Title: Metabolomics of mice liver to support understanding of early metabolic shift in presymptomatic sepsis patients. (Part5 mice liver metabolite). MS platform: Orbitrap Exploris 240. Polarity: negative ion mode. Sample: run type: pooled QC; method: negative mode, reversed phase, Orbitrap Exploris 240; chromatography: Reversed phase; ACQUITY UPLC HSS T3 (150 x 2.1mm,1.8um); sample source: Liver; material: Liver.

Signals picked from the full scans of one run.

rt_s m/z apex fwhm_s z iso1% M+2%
241 399.065 1.3e5 4 1 12 -
241 265.015 1.1e5 4 - - -
241 606.944 1.1e5 5 1 33 -
241 187.109 1.0e5 5 - - -
241 277.041 8.4e4 4 - - -
241 298.050 8.3e4 4 - - -
241 276.052 8.3e4 4 - - -
241 231.054 7.4e4 4 - - -
241 343.031 7.1e4 5 - - -
241 283.077 6.8e4 4 - - -
241 294.088 6.3e4 4 - - -
241 425.224 6.1e4 4 - - -
241 448.212 6.1e4 3 - - -
241 267.012 6.1e4 5 - - -
241 336.235 5.7e4 3 - - -
241 213.918 5.2e4 6 - - -
241 302.989 5.1e4 5 - - -
241 370.196 4.9e4 3 - - -
241 302.063 4.3e4 5 - - -
241 432.011 4.1e4 4 - - -
242 284.066 1.5e5 4 - - -
242 379.218 1.0e5 4 - - -
242 187.861 7.9e4 8 - - -
242 197.890 5.4e4 7 - - -
242 300.992 4.2e4 5 - - -
242 274.038 4.1e4 4 - - -
242 189.858 3.9e4 12 - - -
242 170.833 6.1e4 10 - - -
246 123.902 1.8e5 19 - - -
246 102.934 8.2e4 14 - - -
247 219.863 2.2e5 7 - - -
247 223.902 1.6e5 118 - - -
247 233.931 1.6e5 139 - - -
247 133.907 1.2e5 29 - - -
247 242.887 7.9e4 7 - - -
247 122.894 6.0e4 82 - - -
247 205.936 5.5e4 95 - - -
247 216.871 3.9e4 6 - - -
248 163.941 2.3e5 132 - - -
248 238.875 1.4e5 8 - - -
248 248.904 1.2e5 8 - - -
248 275.919 1.1e5 78 - - -
248 91.912 1.0e5 86 - - -
248 303.913 1.0e5 8 - - -
248 252.916 9.1e4 8 - - -
249 304.869 2.3e5 117 1 13 -
249 101.941 1.9e5 117 - - -
249 274.859 7.8e4 120 1 27 -
249 117.936 4.2e4 103 - - -
250 348.859 2.3e5 111 - - -
250 143.935 1.9e5 13 - - -
250 389.003 1.6e5 6 - - -
250 392.945 8.9e4 6 - - -
250 146.931 7.4e4 13 - - -
250 256.948 6.7e4 5 - - -
250 166.051 6.4e4 5 - - -
250 143.952 4.1e4 9 - - -
250 321.015 2.7e5 5 1 13 -
250 596.882 1.7e5 5 1 29 11
250 254.952 1.2e5 6 - - -
250 608.122 6.7e4 3 - - -
250 370.161 6.3e4 3 - - -
250 464.063 5.9e4 4 - - -
250 87.925 5.8e4 10 - - -
250 377.151 5.7e4 4 - - -
250 396.076 4.5e4 3 - - -
250 709.966 4.1e4 4 - - -
250 486.042 4.0e4 3 - - -
250 257.957 3.9e4 5 - - -
251 428.086 2.8e5 5 1 23 -
251 265.989 2.6e5 4 1 8 29
251 220.991 2.5e5 4 - - -
251 350.070 2.3e5 3 1 17 34
251 284.025 2.1e5 4 1 9 -
251 358.103 2.0e5 3 - - -
251 445.188 1.9e5 3 - - -
251 273.015 1.4e5 5 - - -
251 266.978 1.3e5 5 - - -
251 287.987 1.0e5 5 - - -
251 222.988 1.0e5 3 - - -
251 681.971 9.6e4 4 1 43 -
251 103.920 9.5e4 8 - - -
251 559.181 9.2e4 3 - - -
251 421.948 8.2e4 5 - - -
251 377.089 7.9e4 4 - - -
251 292.000 7.8e4 5 - - -
251 404.109 7.7e4 3 - - -
251 102.934 7.3e4 85 - - -
251 89.941 7.2e4 5 - - -
251 306.080 7.2e4 3 - - -
251 523.032 6.8e4 5 - - -
251 852.299 6.7e4 3 - - -
251 299.007 6.5e4 5 - - -
251 387.943 6.4e4 5 - - -
251 373.076 6.3e4 4 - - -
251 363.107 5.4e4 4 - - -
251 219.983 5.4e4 3 - - -
251 255.960 5.3e4 4 - - -
251 317.021 5.0e4 5 - - -
251 248.023 5.0e4 4 - - -
251 229.025 4.8e4 4 - - -
251 130.087 4.6e4 5 - - -
251 314.114 4.5e4 3 - - -
251 538.876 4.4e4 7 - - -
251 274.023 4.3e4 3 - - -
251 431.954 4.1e4 5 - - -
251 246.056 4.0e4 5 - - -
251 423.948 3.9e4 6 - - -
252 219.081 1.0e5 4 - - -
252 307.969 8.2e4 5 - - -
252 349.868 7.9e4 8 - - -
252 317.998 7.6e4 4 - - -
252 403.087 7.3e4 3 - - -
252 292.926 5.1e4 7 - - -
252 106.944 4.8e4 10 - - -
252 333.976 4.2e4 5 - - -
252 332.969 9.7e4 7 - - -
252 213.918 9.2e4 7 - - -
252 158.908 8.8e4 16 - - -
252 290.929 5.6e4 5 - - -
252 334.965 4.3e4 5 - - -
253 136.910 1.5e5 8 - - -
253 170.871 1.3e5 8 - - -
253 126.881 1.3e5 7 - - -
253 157.872 1.1e5 8 - - -
253 128.878 9.4e4 8 - - -
253 172.868 8.7e4 8 - - -
253 187.861 6.0e4 8 - - -
253 235.076 5.5e4 4 - - -
253 343.946 4.9e4 3 - - -
253 138.907 4.7e4 8 - - -
253 203.889 4.4e4 34 - - -
253 193.877 4.3e4 7 - - -
253 153.900 4.0e4 8 - - -
254 656.716 6.1e4 3 1 22 -
254 326.830 5.9e4 8 - - -
254 162.893 5.5e4 58 - - -
254 160.893 3.9e4 75 - - -
254 362.042 7.0e4 4 - - -
254 352.013 4.9e4 4 - - -
254 361.963 3.9e4 3 - - -
255 341.984 5.6e4 3 - - -
256 274.973 1.7e5 3 - - -
256 279.954 9.4e4 3 - - -
256 257.914 8.4e4 19 - - -
256 234.956 7.5e4 3 - - -
256 380.886 5.9e4 4 - - -
256 325.959 5.1e4 3 - - -
256 302.943 3.9e4 3 - - -
257 239.903 1.4e5 126 - - -
257 264.945 1.2e5 3 - - -
257 130.051 1.0e5 3 - - -
257 378.098 7.4e4 3 - - -
257 310.950 5.1e4 3 - - -
257 300.921 4.3e4 3 - - -
257 303.913 1.0e5 11 - - -
258 286.188 2.2e5 3 1 12 -
258 117.019 9.2e4 3 - - -
258 234.927 6.4e4 6 - - -
259 187.861 6.9e4 8 - - -
259 265.851 4.4e4 10 - - -
259 219.845 1.7e5 10 - - -
259 185.845 5.5e4 7 - - -
260 161.850 1.8e5 6 - - -
260 163.847 1.8e5 6 - - -
260 209.834 1.4e5 6 - - -
260 238.875 1.3e5 11 - - -
260 187.873 1.1e5 11 - - -
260 293.885 1.1e5 11 - - -
260 213.873 9.7e4 10 - - -
260 189.870 8.8e4 10 - - -
260 283.856 7.5e4 6 - - -
260 275.918 7.3e4 12 - - -
260 265.890 7.2e4 10 - - -
260 257.819 6.9e4 7 - - -
260 165.844 6.4e4 6 - - -
260 195.811 6.0e4 6 - - -
260 143.884 5.6e4 10 - - -
260 242.888 5.5e4 6 - - -
260 228.846 5.3e4 6 - - -
260 230.843 5.1e4 5 - - -
260 295.882 4.5e4 4 - - -
260 253.965 4.4e4 9 - - -
261 656.715 7.4e4 6 1 32 -
261 168.836 4.3e4 14 - - -
261 328.828 4.2e4 6 - - -
261 155.874 2.2e5 6 - - -
261 307.856 1.5e5 112 - - -
261 157.872 1.3e5 6 - - -
261 226.901 5.6e4 12 - - -
261 498.785 4.9e4 13 - - -
263 218.067 7.0e4 3 - - -
263 244.130 5.9e4 4 - - -
263 362.042 1.3e5 3 - - -
263 352.013 1.1e5 3 - - -
263 341.984 9.8e4 3 - - -
263 187.109 7.9e4 3 - - -
263 315.968 7.5e4 3 - - -
263 343.981 6.9e4 3 - - -
263 305.939 6.5e4 2 - - -
263 262.087 6.4e4 3 - - -
263 317.044 6.3e4 3 - - -
263 319.045 4.7e4 3 - - -
264 325.997 2.1e5 4 1 12 13
264 129.936 1.5e5 13 - - -
264 267.099 1.4e5 3 - - -
264 483.928 9.8e4 3 - - -
264 314.960 9.4e4 3 - - -
264 370.994 7.0e4 3 - - -
264 350.937 6.8e4 4 - - -
264 360.965 6.3e4 4 - - -
264 425.922 5.8e4 3 - - -
264 340.908 4.8e4 3 - - -
264 352.934 4.6e4 4 - - -
264 392.977 4.3e4 3 - - -
264 342.905 3.9e4 4 - - -
265 336.168 1.1e5 3 - - -
266 496.790 4.4e4 13 - - -
266 136.910 1.7e5 13 - - -
266 205.065 1.7e5 3 - - -
266 126.881 1.4e5 13 - - -
266 161.850 1.1e5 6 - - -
266 238.875 9.5e4 7 - - -
266 293.885 8.3e4 6 - - -
266 133.907 8.0e4 6 - - -
266 187.874 7.9e4 5 - - -
266 256.955 7.5e4 17 - - -
266 182.897 6.6e4 6 - - -
266 238.858 6.4e4 6 - - -
266 138.907 6.0e4 13 - - -
266 123.878 5.3e4 6 - - -
266 231.099 5.2e4 3 - - -
266 349.988 4.3e4 3 - - -
266 213.088 4.3e4 3 - - -
266 172.830 4.0e4 11 - - -
267 207.837 2.7e5 6 - - -
267 221.843 1.1e5 5 - - -
267 219.863 1.1e5 6 - - -
267 164.836 8.3e4 13 - - -
267 129.867 7.9e4 4 - - -
267 231.871 6.9e4 6 - - -
267 248.887 6.6e4 6 - - -
267 170.833 6.4e4 13 - - -
267 197.890 5.6e4 7 - - -
267 283.856 4.6e4 4 - - -
267 265.890 4.2e4 4 - - -
268 134.865 2.9e5 12 - - -
268 219.081 2.5e5 4 - - -
268 162.839 2.4e5 13 - - -
268 160.842 2.4e5 13 - - -
268 205.840 2.3e5 5 - - -
268 308.162 2.0e5 3 - - -
268 180.900 1.9e5 13 - - -
268 170.871 1.4e5 6 - - -
268 136.863 1.1e5 12 - - -
268 326.830 1.0e5 5 - - -
268 172.868 1.0e5 6 - - -
268 128.878 9.7e4 13 - - -
268 211.918 7.4e4 6 - - -
268 364.003 6.7e4 3 - - -
268 183.848 6.6e4 6 - - -
268 656.715 6.6e4 6 1 33 -
268 453.786 6.0e4 6 - - -
268 213.873 6.0e4 4 - - -
268 189.858 6.0e4 4 - - -
268 153.900 5.4e4 5 - - -
268 267.146 5.2e4 3 - - -
268 353.974 5.0e4 3 - - -
268 258.916 4.7e4 13 - - -
268 228.846 4.5e4 4 - - -
268 265.851 4.3e4 4 - - -
268 343.946 4.3e4 3 - - -
268 207.919 4.2e4 5 - - -
268 308.865 3.9e4 6 - - -
268 163.847 1.1e5 6 - - -
268 209.834 8.4e4 4 - - -
268 210.885 5.2e4 6 - - -
268 283.104 4.3e4 3 - - -
271 103.040 2.8e5 3 - - -
271 664.057 2.1e5 3 - - -
271 616.162 2.0e5 3 1 38 -
271 232.931 1.9e5 3 1 12 -
271 633.127 1.8e5 3 1 32 22
271 343.995 1.4e5 5 1 13 -
271 188.941 1.4e5 3 1 21 -
271 229.937 1.0e5 3 - - -
271 260.125 8.9e4 2 - - -
271 649.094 8.6e4 3 - - -
271 185.947 8.1e4 3 - - -
271 111.009 8.0e4 3 - - -
271 687.046 7.2e4 3 - - -
271 299.919 7.2e4 4 - - -
271 665.564 6.9e4 3 - - -
271 764.990 6.8e4 3 - - -
271 711.071 6.7e4 3 - - -
271 175.942 6.6e4 4 - - -
271 157.931 6.6e4 4 - - -
271 143.952 6.4e4 3 - - -
271 673.073 5.5e4 3 - - -
271 186.934 4.9e4 3 - - -
271 189.940 4.5e4 3 - - -
271 663.067 4.5e4 3 - - -
271 141.936 4.3e4 4 - - -
271 766.991 3.9e4 3 1 68 -
271 247.963 2.0e5 5 - - -
271 203.973 4.1e4 4 - - -
271 219.009 3.9e4 5 - - -
272 369.099 2.9e5 3 1 17 -
272 237.934 1.6e5 5 - - -
272 375.182 1.1e5 3 - - -
272 227.905 1.1e5 3 - - -
272 229.902 6.9e4 3 - - -
272 239.931 5.6e4 7 - - -
273 521.285 1.1e5 3 - - -
273 344.031 3.9e4 3 - - -
273 296.957 2.9e5 3 1 12 13
273 313.959 2.3e5 3 - - -
273 108.020 1.8e5 3 - - -
273 402.984 1.3e5 3 - - -
273 286.928 1.1e5 3 - - -
273 276.899 1.1e5 3 - - -
273 152.023 9.0e4 3 - - -
273 303.930 8.6e4 3 - - -
273 337.960 7.4e4 3 - - -
273 250.951 7.3e4 3 - - -
273 278.896 6.6e4 3 - - -
273 341.954 6.2e4 3 - - -
273 364.981 5.6e4 3 - - -
273 150.018 4.8e4 3 - - -
273 288.925 4.6e4 3 - - -
273 279.954 4.2e4 3 - - -
273 396.881 4.1e4 3 - - -
273 293.902 3.9e4 3 - - -
273 442.887 3.9e4 3 - - -
274 137.899 2.5e5 5 - - -
274 395.205 2.1e5 3 - - -
274 197.902 1.9e5 5 - - -
274 248.925 1.8e5 4 1 9 -
274 315.204 1.6e5 3 - - -
274 123.902 8.9e4 5 - - -
274 257.914 8.5e4 5 - - -
274 199.899 7.6e4 5 - - -
274 153.912 6.1e4 4 - - -
274 248.904 6.0e4 5 - - -
274 318.938 4.9e4 3 - - -
275 205.840 1.5e5 4 - - -
275 308.125 2.0e5 3 - - -
275 295.094 1.5e5 3 - - -
275 356.000 6.6e4 3 - - -
276 407.052 2.3e5 3 1 12 -
276 111.020 2.3e5 3 - - -
276 281.114 1.9e5 3 - - -
276 302.045 1.8e5 3 - - -
276 162.982 1.5e5 7 - - -
276 332.958 1.2e5 3 - - -
276 110.025 8.8e4 3 - - -
276 333.032 5.2e4 2 - - -
276 187.109 5.2e4 2 - - -
276 229.039 4.6e4 2 - - -
277 371.921 2.1e5 3 - - -
277 136.863 1.8e5 18 - - -
277 383.990 1.8e5 3 - - -
277 488.918 1.7e5 3 - - -
277 390.933 1.6e5 3 1 11 32
277 365.932 1.3e5 3 - - -
277 407.898 1.2e5 3 - - -
277 578.017 1.2e5 3 - - -
277 331.036 1.1e5 3 - - -
277 385.989 9.0e4 3 - - -
277 445.944 8.7e4 3 - - -
277 375.961 8.7e4 3 - - -
277 347.109 8.7e4 3 - - -
277 487.909 8.0e4 3 - - -
277 455.973 7.2e4 3 - - -
277 400.962 7.0e4 3 - - -
277 410.974 7.0e4 3 - - -
277 311.050 6.8e4 3 - - -
277 490.918 6.6e4 3 - - -
277 437.967 5.7e4 3 - - -
277 203.082 5.4e4 4 - - -
277 500.918 5.1e4 3 - - -
277 426.911 4.6e4 4 - - -
277 211.109 4.3e4 21 - - -
277 409.014 4.0e4 3 - - -
277 203.087 3.9e4 3 - - -
277 219.081 2.5e5 3 - - -
277 275.089 4.5e4 2 - - -
277 400.021 4.2e4 2 - - -
278 103.040 2.8e5 4 - - -
279 276.102 8.8e4 3 - - -
279 336.168 7.2e4 3 - - -
279 344.031 5.9e4 3 - - -
279 345.039 5.0e4 3 - - -
280 440.038 5.6e4 3 - - -
280 360.071 5.6e4 3 - - -
280 163.929 5.0e4 5 - - -
280 246.965 4.4e4 12 - - -
281 403.068 1.4e5 3 - - -
281 393.040 1.0e5 3 - - -
281 493.242 9.6e4 3 - - -
